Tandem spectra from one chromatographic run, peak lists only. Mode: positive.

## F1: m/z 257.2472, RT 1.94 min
131.041(30) 133.089(46) 151.094(27) 182.972(27) 188.019(27) 189.133(26) 195.123(29) 211.068(35) 215.064(38) 235.996(36) 237.924(32) 239.147(100) 239.229(12) 240.041(17) 240.150(18).

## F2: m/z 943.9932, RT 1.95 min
125.031(24) 439.272(20) 559.252(10) 583.020(14) 593.793(13) 771.166(18) 772.480(8) 776.281(14) 852.336(16) 858.913(9) 874.886(16) 898.512(14) 899.060(16) 902.434(10) 903.823(12) 924.591(5) 925.274(14) 941.905(13) 943.986(100).

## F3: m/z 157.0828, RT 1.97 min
88.969(9) 93.064(8) 95.971(7) 107.016(7) 124.904(10) 134.060(9) 134.125(7) 138.044(8) 144.894(10) 157.083(100).

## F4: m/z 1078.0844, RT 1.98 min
104.941(14) 157.082(100) 158.082(14) 159.060(6) 162.185(2) 308.309(6) 367.108(6) 530.919(6) 587.807(6) 597.063(9) 635.770(5) 662.190(4) 734.071(3) 758.647(4) 769.511(3) 781.013(4) 857.077(8) 911.802(7) 1005.419(5) 1019.227(4).

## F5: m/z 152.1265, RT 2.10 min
89.059(38) 93.035(46) 98.991(48) 115.999(29) 117.103(44) 126.087(44) 135.097(100) 136.103(35).

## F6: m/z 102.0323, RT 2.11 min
79.017(64) 88.022(31) 97.028(100) 100.032(64).

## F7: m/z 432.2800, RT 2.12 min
89.058(45) 133.080(52) 177.109(42) 209.952(5) 210.964(13) 251.002(40) 255.072(45) 265.165(23) 297.240(36) 304.089(32) 330.989(34) 341.943(27) 372.230(52) 386.041(31) 391.234(33) 411.049(33) 415.256(100) 416.255(38) 416.326(8).

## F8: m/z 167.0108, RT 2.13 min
82.020(13) 84.958(100) 139.076(52) 143.993(37) 144.997(43) 146.030(39) 149.941(39) 149.963(11).

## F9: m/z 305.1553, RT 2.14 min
135.077(19) 152.091(15) 235.166(13) 294.156(10) 294.927(16) 303.153(18) 305.155(100).

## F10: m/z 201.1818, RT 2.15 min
113.118(41) 128.947(100) 147.963(67) 158.955(17) 161.037(92) 177.014(84) 177.980(34) 179.099(94) 179.972(44) 182.163(73).

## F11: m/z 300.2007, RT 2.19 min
113.061(6) 133.087(52) 151.087(10) 169.155(10) 177.115(18) 222.224(12) 231.138(15) 239.149(7) 257.242(11) 265.156(13) 270.204(20) 271.047(7) 272.942(7) 279.910(10) 280.982(13) 283.105(9) 283.173(100) 284.183(15) 284.287(7) 284.874(4) 285.311(3) 286.322(11) 300.202(10).

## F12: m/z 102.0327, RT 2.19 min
79.017(95) 84.958(58) 88.024(100) 97.029(76).

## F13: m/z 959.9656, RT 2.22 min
140.088(53) 140.915(8) 226.097(100) 300.887(46) 453.219(46) 509.029(79) 542.770(22) 576.663(25) 595.287(55) 621.901(16) 650.050(42) 686.687(62) 713.964(17) 734.007(58) 781.041(76) 790.995(41) 806.790(80) 838.987(45) 839.217(30) 887.320(47) 910.272(21) 955.505(57) 958.045(70) 959.961(55).

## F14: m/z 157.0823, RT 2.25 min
101.061(13) 123.080(12) 139.074(8) 139.109(9) 151.041(12) 155.022(12) 157.082(100).

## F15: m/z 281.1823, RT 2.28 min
97.107(12) 123.113(25) 126.049(18) 156.135(18) 169.196(31) 178.122(27) 185.165(18) 199.173(24) 200.922(8) 220.122(15) 223.171(49) 224.182(18) 247.071(14) 247.900(19) 261.964(11) 278.979(8) 279.195(20) 281.182(100).

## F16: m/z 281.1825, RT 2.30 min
95.083(15) 97.987(5) 121.105(20) 126.051(17) 135.114(8) 156.139(32) 157.136(4) 165.127(3) 178.118(13) 181.094(21) 181.209(3) 183.168(17) 221.073(15) 223.175(19) 239.943(19) 247.243(8) 257.979(16) 263.117(13) 263.908(10) 265.081(8) 275.144(6) 281.183(100).

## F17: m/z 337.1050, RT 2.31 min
97.041(37) 133.088(34) 141.022(25) 164.915(26) 188.980(25) 263.117(24) 291.122(16) 319.225(32) 319.278(8) 335.208(24) 337.104(100).

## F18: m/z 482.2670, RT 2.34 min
224.876(22) 328.177(12) 334.096(27) 339.213(12) 341.270(26) 341.660(9) 347.150(18) 351.236(20) 355.954(19) 373.066(18) 381.143(21) 384.207(27) 410.994(25) 418.796(21) 423.308(19) 428.066(21) 439.302(23) 441.129(15) 442.859(17) 444.308(11) 461.040(23) 482.265(100).

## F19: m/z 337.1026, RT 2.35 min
88.883(5) 137.018(10) 214.114(29) 219.047(38) 231.002(37) 234.977(24) 298.214(27) 310.049(35) 311.230(65) 314.141(42) 319.284(100) 331.209(58) 337.102(96).

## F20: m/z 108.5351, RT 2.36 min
87.003(36) 90.946(26) 97.512(30) 98.511(100) 100.035(5).

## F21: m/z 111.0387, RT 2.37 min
79.015(62) 87.006(67) 98.887(14) 99.013(100).

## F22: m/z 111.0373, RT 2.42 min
88.021(100) 99.013(62) 100.126(39) 102.103(15).

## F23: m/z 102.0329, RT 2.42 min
79.014(100) 87.952(42) 88.021(89) 97.030(81).

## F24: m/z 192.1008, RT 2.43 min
77.016(11) 108.047(10) 117.090(16) 125.000(15) 150.096(17) 163.151(16) 167.975(11) 173.914(14) 192.102(100).

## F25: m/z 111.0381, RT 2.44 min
79.015(86) 87.004(87) 88.024(74) 89.923(19) 91.046(23) 93.079(73) 96.010(85) 97.027(100) 98.865(24) 99.011(45).

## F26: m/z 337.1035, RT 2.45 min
243.882(14) 254.048(37) 257.239(16) 269.081(15) 297.130(14) 301.094(22) 310.091(12) 314.183(28) 315.972(28) 319.283(18) 335.227(18) 337.103(100).

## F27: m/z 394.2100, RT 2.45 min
140.030(23) 141.958(11) 168.096(18) 226.058(13) 241.068(15) 261.179(4) 267.157(23) 275.154(15) 295.197(15) 331.669(32) 353.158(13) 355.343(16) 374.277(16) 379.251(19) 394.214(100).

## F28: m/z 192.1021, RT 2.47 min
107.088(12) 115.006(17) 122.101(17) 133.054(15) 135.040(18) 145.001(14) 167.955(9) 167.978(15) 169.975(11) 184.951(21) 192.100(100).

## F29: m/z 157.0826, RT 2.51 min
97.952(20) 101.949(27) 106.989(26) 120.963(36) 139.964(22) 157.081(100).

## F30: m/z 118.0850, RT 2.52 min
99.947(13) 118.086(100).

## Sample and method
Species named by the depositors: Homo sapiens
MS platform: maXis
Study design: Personal beauty products brought in by volunteers were analysed by LC-MS/MS to catalogue ingredients that later appear on skin. The products were sampled before the study (T0) and when volunteers returned to their normal routine (weeks 7-9). Each run is one product from one volunteer.
This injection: material: personal beauty product; method: UPLC-Q-TOF maXis positive mode
Data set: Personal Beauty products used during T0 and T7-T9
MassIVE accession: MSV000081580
